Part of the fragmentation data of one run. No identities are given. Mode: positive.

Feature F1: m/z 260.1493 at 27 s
70.0655 109
84.0810 999
86.0966 826
100.0758 102
112.0759 204
126.0913 104
128.0704 155
129.1026 169
130.0865 559
144.1021 713
146.0926 94
147.1133 163
148.0604 179
242.1401 176
242.1747 106
243.0800 122
243.1704 104
260.1523 559

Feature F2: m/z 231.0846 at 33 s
70.0657 43
116.0698 52
185.0713 143
214.1447 57
231.0843 999

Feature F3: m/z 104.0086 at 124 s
58.0656 34
60.9870 153
78.9973 240
84.9598 49
97.0077 999
99.0034 59

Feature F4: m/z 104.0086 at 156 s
58.0657 44
60.9870 98
78.9973 207
97.0077 999
99.0033 74

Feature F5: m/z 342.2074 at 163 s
64.0243 48
90.9003 50
189.0916 261
324.1948 103
342.2064 999

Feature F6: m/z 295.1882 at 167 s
53.8959 52
277.0829 82
278.1756 179
295.1884 999

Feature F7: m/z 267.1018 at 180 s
56.0120 46
56.0351 49
71.9069 47
107.0495 323
131.0488 88
145.0645 205
173.0604 77
179.0850 91
197.0961 66
207.0807 169
209.0785 58
209.9821 51
221.0963 239
225.0913 700
239.1069 166
249.0905 295
267.1001 999

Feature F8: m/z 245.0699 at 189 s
72.9045 71
74.0218 64
86.0970 102
171.0332 111
185.0235 81
189.0434 177
198.0032 81
227.0591 430
245.0697 999

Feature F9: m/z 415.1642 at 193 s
209.0492 31
227.0593 330
245.0699 999
246.0731 53
263.0805 456
415.1641 287

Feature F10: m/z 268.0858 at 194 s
107.0493 149
108.0525 35
145.0653 45
147.0440 32
171.0336 51
189.0436 55
209.0484 58
221.0963 68
222.1002 30
227.0594 509
245.0453 52
245.0701 999
246.0729 55
263.0805 387
264.0850 31

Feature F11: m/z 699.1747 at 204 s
141.0873 35
167.0693 34
231.0336 38
249.0441 96
257.8094 31
299.0968 38
307.0618 38
317.1066 40
325.0749 339
326.0762 34
343.0857 415
344.0878 57
369.0650 999
370.0678 106
387.0757 921
388.0786 89
410.0896 44
622.1470 44

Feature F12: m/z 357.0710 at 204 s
53.9319 46
54.9824 38
123.0412 66
209.0782 87
216.1228 78
339.0609 999
339.1331 47
340.0641 183
357.0721 484

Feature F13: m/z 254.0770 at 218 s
66.0715 68
70.9837 69
99.0032 107
107.0859 106
174.9413 78
189.0233 84
220.7593 72
231.0610 999
254.0769 381

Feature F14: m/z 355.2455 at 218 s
50.9550 59
97.0515 65
136.0621 105
211.1845 79
314.6667 88
355.2470 999

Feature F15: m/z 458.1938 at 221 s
70.9252 50
178.1523 68
190.9830 67
275.0579 144
300.0938 59
311.3272 60
374.1736 61
458.1945 999

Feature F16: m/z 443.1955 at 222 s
52.9902 40
144.1105 43
223.0637 53
241.0751 312
250.0685 39
255.9169 42
259.0854 999
260.0898 74
277.0959 573
306.0279 43
382.7101 46
443.1948 276

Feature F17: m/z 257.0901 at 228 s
81.0743 52
92.0516 52
96.0267 51
140.0681 337
212.0686 151
212.1067 63
225.8064 56
228.0883 76
229.0976 100
229.1343 207
257.0898 999

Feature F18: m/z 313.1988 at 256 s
254.2832 35
271.1511 63
281.1254 117
299.1378 60
313.1988 999

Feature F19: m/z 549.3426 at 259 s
90.0888 78
112.1331 71
123.0424 83
163.0883 87
230.1107 80
299.1744 345
300.1836 999
301.1877 88
501.4769 81
549.3427 215

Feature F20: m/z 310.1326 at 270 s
81.0702 46
213.0798 79
231.0907 51
239.0947 94
251.0963 100
257.1077 63
269.1062 568
270.1109 34
287.1169 999
288.1202 42
305.0925 41
305.1274 856
306.1300 60

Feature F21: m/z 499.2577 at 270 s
213.0802 42
251.0955 44
269.1060 295
287.1168 999
288.1215 73
305.1274 665
306.1302 50
499.2576 174

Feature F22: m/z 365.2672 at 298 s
87.9662 30
126.0527 66
307.2718 50
365.2675 999

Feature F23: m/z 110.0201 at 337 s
67.0547 59
72.9374 39
77.9990 157
81.0702 47
86.0066 39
87.0042 999
88.0043 32
96.0094 83

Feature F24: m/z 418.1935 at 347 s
56.9652 209
170.9633 173
188.9739 116
250.2376 74
270.9793 81
281.1800 79
295.1955 215
299.1886 411
317.1996 121
377.1681 999
395.1780 906

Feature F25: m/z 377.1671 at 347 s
56.9653 234
63.9014 66
118.0504 107
128.9948 64
152.9527 108
157.8449 69
170.9634 324
188.9746 104
281.1793 175
295.1946 273
299.1901 615
313.2045 152
317.2004 226
377.1673 999

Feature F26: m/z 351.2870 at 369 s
71.9296 51
163.8758 63
293.1365 87
351.2876 999

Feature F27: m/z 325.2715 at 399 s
64.9779 81
89.0660 64
237.1094 104
325.2716 999

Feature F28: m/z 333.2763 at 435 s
135.8608 48
333.2770 999

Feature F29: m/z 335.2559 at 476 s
81.0700 105
95.0856 154
134.0470 57
301.7668 67
335.2563 999

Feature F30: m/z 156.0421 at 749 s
72.9375 952
73.9381 54
74.0967 152
74.9378 69
90.9477 288
96.9378 51
113.9638 999
114.9656 160
115.9645 222
116.9586 44
130.0623 112
131.9744 433
132.9759 86
144.9662 42
156.0422 945

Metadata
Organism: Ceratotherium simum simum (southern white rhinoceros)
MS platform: Q Exactive
Preparation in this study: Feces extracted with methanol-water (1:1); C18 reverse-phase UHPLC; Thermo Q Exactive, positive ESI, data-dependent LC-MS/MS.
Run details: latitude and longitude as deposited: 32.88 N, 117.23 W; method: C18 reverse phase, positive ESI, Q Exactive; sex: female; setting: zoo; health: healthy; material: feces; extract: methanol-water (1:1)
Title: SD Zoo - Rhino fecal samples 2019
